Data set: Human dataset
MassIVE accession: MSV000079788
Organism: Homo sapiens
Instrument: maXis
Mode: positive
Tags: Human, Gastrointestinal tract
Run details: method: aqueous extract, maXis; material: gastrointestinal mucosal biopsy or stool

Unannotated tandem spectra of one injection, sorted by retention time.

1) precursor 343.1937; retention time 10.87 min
149.0289 8
151.0053 11
153.0199 13
183.0291 10
184.0402 14
201.0940 8
203.0705 8
211.0586 8
250.0919 10
303.2227 9
319.1972 18
320.2014 14
337.1998 20
343.1911 100

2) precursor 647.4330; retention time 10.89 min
207.9894 5
327.2152 10
329.2066 4
337.2050 5
343.1928 100
344.1972 31
345.1951 4
345.2312 7
361.2041 26
362.2082 6
367.1902 12
368.2409 4
644.9963 4
645.3992 5

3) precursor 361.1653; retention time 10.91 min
140.9884 13
152.9943 11
154.9980 12
169.0132 13
174.9871 17
184.9853 11
197.0081 14
213.9935 11
263.0560 10
319.1936 58
320.1900 20
337.2042 100
338.2036 26
343.1981 21

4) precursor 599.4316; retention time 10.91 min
102.0677 16
161.9882 13
245.0782 13
254.1144 18
267.0448 14
319.1924 73
320.1939 39
332.2028 21
337.2051 100
338.2086 18
339.2104 25
343.1924 29
344.1966 22
563.3620 15

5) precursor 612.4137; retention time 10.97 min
139.0316 13
177.9677 14
194.9652 13
263.9931 15
270.0355 13
286.8005 13
324.8873 13
338.0067 14
447.5020 13
492.9329 13
501.1413 13
557.9945 14
609.9180 16
612.4122 100

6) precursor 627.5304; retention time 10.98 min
133.0844 52
191.1024 38
315.9741 37
337.1995 53
343.1904 100
344.1903 61
349.2151 39
360.9675 38
388.2233 37
421.2692 33
452.4205 38
536.2009 36
624.0422 83
624.8923 35

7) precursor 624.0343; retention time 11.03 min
331.9550 2
351.9566 2
393.9682 3
413.9745 3
415.9724 2
455.9919 3
475.9921 4
477.9906 6
540.0050 12
541.0060 1
558.0185 4
559.0197 1
622.0294 100
624.0330 3

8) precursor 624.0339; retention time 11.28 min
351.9607 1
393.9728 3
413.9753 3
415.9712 2
455.9878 4
457.9876 1
475.9963 3
477.9897 6
478.9919 1
540.0067 14
541.0115 2
558.0149 5
622.0294 100
624.0331 3

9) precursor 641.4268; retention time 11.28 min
144.0845 12
233.9233 13
283.0850 12
318.1144 12
319.1979 17
320.1124 12
345.2057 17
424.9453 12
435.1891 13
440.5071 11
444.9670 12
522.9235 12
636.0308 12
641.4319 100

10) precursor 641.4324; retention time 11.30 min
166.0897 11
226.8636 10
302.8986 9
311.0897 12
409.0875 10
409.9534 10
429.2764 10
439.2671 10
467.1299 9
478.3154 10
579.3939 9
603.3351 11
607.5711 12
641.4322 100

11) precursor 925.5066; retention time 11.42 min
123.0832 14
189.0772 15
280.9754 15
337.2740 100
338.2693 21
342.3078 19
344.2014 24
362.6670 14
540.1476 15
552.7460 16
626.6890 14
675.3328 15
923.9875 18
925.5197 36

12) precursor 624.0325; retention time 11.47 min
289.9431 2
331.9529 2
351.9607 2
393.9707 3
413.9781 3
415.9711 2
455.9912 3
475.9934 3
477.9891 7
540.0046 10
541.0032 2
558.0162 5
622.0291 100
624.0329 2
